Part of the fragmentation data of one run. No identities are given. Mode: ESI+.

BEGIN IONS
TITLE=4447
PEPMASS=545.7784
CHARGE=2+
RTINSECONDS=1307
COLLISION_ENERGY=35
253.237 315
271.235 492
383.136 818
384.366 393
396.114 337
404.926 320
433.106 458
472.309 569
481.051 279
485.101 336
491.164 206
497.891 856
501.098 683
501.831 299
524.738 384
525.391 999
527.280 440
529.845 389
532.434 242
533.180 813
534.623 434
574.496 335
642.356 310
655.769 828
736.336 351
743.793 246
751.970 481
808.551 247
END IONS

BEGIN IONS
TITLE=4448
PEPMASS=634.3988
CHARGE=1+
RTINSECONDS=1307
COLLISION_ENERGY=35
545.299 85
574.346 999
616.370 44
END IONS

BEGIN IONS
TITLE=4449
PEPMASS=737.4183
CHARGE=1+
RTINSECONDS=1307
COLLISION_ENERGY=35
236.170 849
250.218 72
306.695 104
307.345 999
485.337 285
502.420 429
541.405 223
559.377 465
719.601 188
720.418 368
END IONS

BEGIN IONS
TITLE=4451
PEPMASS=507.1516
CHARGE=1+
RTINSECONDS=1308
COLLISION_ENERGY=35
162.863 259
181.051 84
247.256 160
261.099 438
265.280 315
273.162 227
291.112 139
306.891 76
325.238 91
331.132 83
337.311 179
345.019 119
347.083 91
354.286 97
361.177 75
365.716 89
368.312 106
385.686 97
396.212 101
416.451 208
424.757 211
435.230 181
440.952 121
459.370 92
461.352 206
463.953 118
470.473 105
489.047 999
END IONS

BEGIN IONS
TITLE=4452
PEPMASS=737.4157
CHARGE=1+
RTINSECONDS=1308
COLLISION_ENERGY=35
236.204 734
250.249 43
307.188 999
485.352 266
502.273 406
541.439 121
559.343 470
719.504 198
720.356 425
END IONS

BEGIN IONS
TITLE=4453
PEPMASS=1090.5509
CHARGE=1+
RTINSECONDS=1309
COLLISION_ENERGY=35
1030.451 999
1072.509 104
END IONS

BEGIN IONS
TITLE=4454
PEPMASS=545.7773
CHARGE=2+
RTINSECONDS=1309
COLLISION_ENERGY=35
242.304 106
260.103 99
373.299 90
380.518 75
383.106 76
384.405 72
404.945 81
406.028 80
415.016 73
472.182 147
474.762 81
497.850 222
508.839 85
525.284 999
526.242 199
527.218 302
528.208 141
533.247 183
534.437 263
571.290 120
582.619 139
611.157 83
623.280 71
625.288 84
642.440 200
736.354 153
744.266 91
808.313 189
END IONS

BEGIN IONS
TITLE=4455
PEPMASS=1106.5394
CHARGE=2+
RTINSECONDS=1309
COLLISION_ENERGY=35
430.408 366
490.368 695
592.402 483
652.355 589
767.458 370
797.404 278
848.586 503
878.461 591
882.466 111
946.379 216
959.565 173
1025.409 487
1026.096 127
1040.589 215
1044.407 330
1046.312 112
1076.755 455
1206.481 161
1266.436 330
1398.441 115
1428.518 111
1500.573 223
1560.480 999
1561.563 223
1662.429 153
1722.512 970
1723.545 208
1755.608 153
END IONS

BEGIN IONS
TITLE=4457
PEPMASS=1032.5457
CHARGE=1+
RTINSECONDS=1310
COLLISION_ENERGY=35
396.426 67
414.422 92
576.447 91
900.457 97
1014.434 999
END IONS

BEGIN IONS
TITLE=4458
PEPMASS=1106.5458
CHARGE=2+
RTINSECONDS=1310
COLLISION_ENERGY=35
430.478 461
490.293 865
592.364 610
652.355 746
767.238 241
773.950 167
797.305 263
848.497 596
878.517 981
882.462 190
929.724 164
946.380 216
1025.409 508
1026.113 302
1040.603 289
1044.375 537
1046.496 405
1062.412 247
1076.667 889
1206.330 288
1266.390 382
1500.512 325
1560.496 999
1561.547 467
1593.592 257
1722.465 949
1723.540 504
1755.638 176
END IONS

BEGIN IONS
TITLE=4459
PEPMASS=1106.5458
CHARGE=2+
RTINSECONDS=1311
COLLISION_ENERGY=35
430.482 350
490.438 650
592.523 292
652.462 690
767.510 136
797.305 586
839.612 155
848.392 458
878.348 675
894.064 119
942.464 132
946.290 138
995.383 226
1010.455 170
1025.417 722
1034.405 210
1044.396 446
1045.910 182
1046.516 999
1062.545 505
1076.380 749
1206.310 328
1266.609 393
1500.491 202
1560.547 969
1590.570 151
1593.810 143
1722.611 844
END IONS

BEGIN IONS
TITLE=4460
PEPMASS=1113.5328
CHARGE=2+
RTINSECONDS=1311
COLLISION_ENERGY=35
444.403 102
504.317 106
606.330 169
666.283 252
744.607 72
774.581 306
804.333 367
805.001 115
855.478 190
885.501 999
942.367 54
966.361 171
967.033 61
1032.510 258
1044.385 174
1045.511 53
1047.339 179
1047.942 96
1083.647 75
1266.374 82
1428.339 45
1560.475 255
1561.630 60
1607.544 89
1722.472 158
1723.520 55
1769.800 72
END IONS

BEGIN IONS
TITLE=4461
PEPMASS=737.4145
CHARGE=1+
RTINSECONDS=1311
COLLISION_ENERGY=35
235.175 71
236.270 831
307.245 999
485.232 247
502.295 513
541.502 174
559.333 435
719.523 210
720.460 707
721.635 41
END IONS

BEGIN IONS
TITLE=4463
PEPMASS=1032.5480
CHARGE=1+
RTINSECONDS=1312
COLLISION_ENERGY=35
378.329 40
396.439 62
414.450 76
576.533 86
900.451 94
1014.424 999
END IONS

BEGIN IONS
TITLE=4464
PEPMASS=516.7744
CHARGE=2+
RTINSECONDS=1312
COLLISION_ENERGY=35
205.314 321
265.242 211
309.320 350
320.938 288
336.606 285
354.209 355
355.028 330
379.252 422
385.396 873
386.437 340
388.062 365
401.329 237
418.517 399
425.770 570
428.507 323
430.111 696
442.388 394
447.651 432
456.234 216
474.226 270
479.421 589
487.306 443
488.342 418
498.016 980
499.070 579
504.233 614
507.913 999
661.060 337
END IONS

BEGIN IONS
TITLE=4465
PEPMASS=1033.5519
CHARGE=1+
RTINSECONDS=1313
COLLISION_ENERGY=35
414.411 66
415.376 55
577.398 85
901.373 129
1015.480 999
END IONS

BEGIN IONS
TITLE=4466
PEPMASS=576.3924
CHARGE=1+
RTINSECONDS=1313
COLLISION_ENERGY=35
253.274 82
558.404 999
559.427 43
END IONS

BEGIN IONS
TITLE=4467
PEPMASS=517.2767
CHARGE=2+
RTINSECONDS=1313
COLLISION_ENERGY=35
172.139 137
178.351 96
199.192 168
210.090 219
219.005 76
234.047 188
239.984 257
271.057 96
286.486 229
318.430 233
381.363 356
387.440 131
396.377 71
419.292 84
430.339 602
435.976 43
461.026 196
481.368 43
482.492 311
489.226 212
498.347 143
499.190 999
500.343 309
503.312 404
903.271 70
END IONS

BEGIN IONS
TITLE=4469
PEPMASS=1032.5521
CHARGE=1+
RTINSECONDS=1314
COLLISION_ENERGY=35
378.458 46
396.424 67
414.412 113
576.513 101
900.609 96
1014.440 999
END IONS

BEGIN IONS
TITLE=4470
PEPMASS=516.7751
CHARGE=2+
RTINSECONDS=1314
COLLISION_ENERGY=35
175.157 414
211.314 116
293.965 117
310.112 185
341.040 511
349.534 164
354.424 999
362.257 282
395.255 272
426.800 203
456.154 925
473.997 281
487.172 82
489.231 290
498.550 505
499.197 128
501.613 136
502.316 518
808.241 367
END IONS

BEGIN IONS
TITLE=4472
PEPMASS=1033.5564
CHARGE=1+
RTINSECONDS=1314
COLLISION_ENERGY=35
414.390 54
415.439 50
577.429 59
901.492 74
1015.495 999
END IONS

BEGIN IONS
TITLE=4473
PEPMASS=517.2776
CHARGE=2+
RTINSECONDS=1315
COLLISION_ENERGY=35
146.907 532
160.189 151
190.085 195
192.984 297
267.096 400
271.418 75
318.268 205
326.219 135
339.093 165
355.171 422
357.257 119
359.039 104
379.119 50
429.978 999
459.140 127
472.683 212
486.904 469
497.895 112
499.519 143
502.275 232
557.401 274
END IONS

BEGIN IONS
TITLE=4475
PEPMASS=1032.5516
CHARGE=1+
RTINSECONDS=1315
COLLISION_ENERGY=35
396.437 72
414.424 87
576.451 99
870.421 60
900.422 92
1014.484 999
END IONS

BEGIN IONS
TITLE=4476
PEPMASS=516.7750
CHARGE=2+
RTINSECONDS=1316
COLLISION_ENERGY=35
162.966 310
172.223 361
200.296 117
223.079 107
225.133 270
239.118 235
253.118 436
261.339 87
280.708 208
334.868 347
336.200 214
337.203 235
340.833 227
344.110 265
355.032 316
375.178 311
383.972 555
387.235 386
392.533 107
396.067 239
403.333 168
432.155 232
480.857 999
486.107 97
507.986 763
680.566 249
END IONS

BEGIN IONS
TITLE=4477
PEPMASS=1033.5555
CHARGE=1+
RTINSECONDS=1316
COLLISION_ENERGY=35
414.403 48
415.415 52
577.461 66
871.536 48
901.347 109
1015.476 999
END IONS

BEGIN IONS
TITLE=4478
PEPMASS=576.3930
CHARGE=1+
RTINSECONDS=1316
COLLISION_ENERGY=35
253.312 84
558.374 999
559.473 45
END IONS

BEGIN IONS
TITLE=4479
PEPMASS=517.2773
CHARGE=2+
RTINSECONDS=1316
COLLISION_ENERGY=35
183.206 214
184.165 82
238.017 81
239.213 81
289.154 61
312.234 158
328.103 512
336.835 109
351.869 103
355.327 148
358.099 92
367.454 111
372.549 69
396.336 108
409.331 66
416.416 62
420.291 131
430.594 330
447.551 105
456.374 71
462.578 134
467.189 333
481.471 333
497.830 120
499.211 999
505.371 807
664.168 167
790.348 144
END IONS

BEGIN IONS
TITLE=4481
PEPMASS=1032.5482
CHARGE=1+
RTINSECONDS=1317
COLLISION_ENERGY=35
396.352 68
414.326 98
576.449 115
870.429 65
900.500 127
1014.445 999
END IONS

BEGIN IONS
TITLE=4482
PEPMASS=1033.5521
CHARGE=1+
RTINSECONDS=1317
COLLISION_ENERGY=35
414.339 63
415.440 70
576.417 47
577.491 80
871.527 49
901.597 78
1015.506 999
END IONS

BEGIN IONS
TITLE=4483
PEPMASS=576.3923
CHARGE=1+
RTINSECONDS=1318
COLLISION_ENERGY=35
253.186 103
271.237 47
433.272 72
558.403 999
559.510 43
END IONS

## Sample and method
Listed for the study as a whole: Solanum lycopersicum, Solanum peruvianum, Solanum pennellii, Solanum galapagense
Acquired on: LTQ-FT (Thermo Fisher Scientific)
This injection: tissue: fruit; organism: Solanum peruvianum; cultivar: LA3858
Study: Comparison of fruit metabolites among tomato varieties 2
